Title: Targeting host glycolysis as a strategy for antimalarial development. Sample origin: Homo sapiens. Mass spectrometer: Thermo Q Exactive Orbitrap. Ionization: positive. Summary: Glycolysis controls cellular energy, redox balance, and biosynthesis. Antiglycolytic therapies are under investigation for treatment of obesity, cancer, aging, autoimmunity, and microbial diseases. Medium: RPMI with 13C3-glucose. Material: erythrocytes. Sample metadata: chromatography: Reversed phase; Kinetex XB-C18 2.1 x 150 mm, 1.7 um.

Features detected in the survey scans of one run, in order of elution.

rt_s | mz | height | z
147 | 229.907 | 5.9e4 | -
147 | 153.102 | 4.9e4 | -
148 | 128.115 | 5.3e4 | -
148 | 180.102 | 4.7e4 | -
148 | 329.005 | 5.5e4 | -
148 | 76.065 | 5.5e4 | -
149 | 261.037 | 8.2e4 | -
149 | 161.970 | 6.2e4 | -
149 | 125.043 | 5.9e4 | -
149 | 151.061 | 5.3e4 | -
149 | 243.027 | 5.2e4 | -
149 | 150.055 | 4.9e4 | -
149 | 169.159 | 5.5e4 | -
150 | 83.022 | 5.9e4 | -
150 | 192.138 | 5.8e4 | -
150 | 156.077 | 5.3e4 | -
151 | 100.073 | 8.4e4 | -
151 | 134.060 | 7.2e4 | -
151 | 100.113 | 5.9e4 | -
151 | 101.073 | 5.5e4 | -
152 | 185.128 | 6.6e4 | -
153 | 129.054 | 9.0e4 | -
153 | 519.138 | 6.7e4 | -
153 | 284.961 | 6.6e4 | -
153 | 191.179 | 6.5e4 | -
153 | 69.034 | 6.3e4 | -
153 | 169.061 | 6.0e4 | -
153 | 100.084 | 5.6e4 | -
153 | 142.098 | 5.3e4 | -
155 | 140.951 | 7.0e4 | -
155 | 142.050 | 6.9e4 | -
156 | 108.045 | 6.2e4 | -
156 | 199.108 | 5.9e4 | -
157 | 193.930 | 8.8e4 | -
157 | 247.206 | 7.2e4 | -
157 | 120.966 | 6.5e4 | -
157 | 173.021 | 6.3e4 | -
157 | 175.112 | 5.7e4 | -
157 | 236.209 | 5.7e4 | -
157 | 172.133 | 5.6e4 | -
159 | 79.002 | 9.5e4 | -
159 | 273.167 | 6.3e4 | -
159 | 128.115 | 6.0e4 | -
159 | 150.055 | 5.9e4 | -
159 | 178.090 | 5.3e4 | -
160 | 129.055 | 9.2e4 | -
160 | 144.138 | 6.0e4 | -
160 | 97.077 | 4.9e4 | -
161 | 79.036 | 8.0e4 | -
161 | 197.092 | 5.2e4 | -
161 | 142.123 | 6.1e4 | -
161 | 144.085 | 6.0e4 | -
161 | 76.065 | 5.5e4 | -
161 | 151.061 | 5.4e4 | -
161 | 162.055 | 5.2e4 | -
161 | 169.977 | 5.0e4 | -
161 | 182.081 | 4.9e4 | -
161 | 190.050 | 4.3e4 | -
162 | 142.098 | 5.2e4 | -
162 | 178.123 | 5.0e4 | -
162 | 284.961 | 4.7e4 | -
162 | 81.020 | 7.9e4 | -
162 | 130.131 | 5.5e4 | -
163 | 85.085 | 6.3e4 | -
164 | 131.123 | 7.9e4 | -
164 | 204.087 | 6.1e4 | -
164 | 132.077 | 4.6e4 | -
164 | 170.092 | 4.5e4 | -
164 | 225.221 | 5.7e4 | -
164 | 352.117 | 5.5e4 | -
165 | 131.070 | 6.0e4 | -
166 | 126.078 | 5.0e4 | -
167 | 133.927 | 5.7e4 | -
167 | 112.087 | 4.5e4 | -
168 | 133.086 | 4.6e4 | -
169 | 76.065 | 4.5e4 | -
170 | 131.123 | 5.5e4 | -
170 | 105.037 | 1.7e5 | -
170 | 129.055 | 9.1e4 | -
170 | 81.053 | 5.8e4 | -
170 | 147.055 | 5.6e4 | -
170 | 142.123 | 5.2e4 | -
171 | 150.091 | 5.5e4 | -
172 | 116.967 | 4.3e4 | -
174 | 197.190 | 5.9e4 | -
174 | 158.096 | 4.9e4 | -
174 | 225.221 | 4.7e4 | -
174 | 251.164 | 4.3e4 | -
175 | 79.007 | 6.8e4 | -
175 | 174.953 | 6.7e4 | -
175 | 197.092 | 5.3e4 | -
175 | 152.939 | 4.7e4 | -
175 | 136.112 | 4.4e4 | -
176 | 236.209 | 5.7e4 | -
176 | 128.115 | 5.5e4 | -
177 | 79.032 | 8.1e4 | -
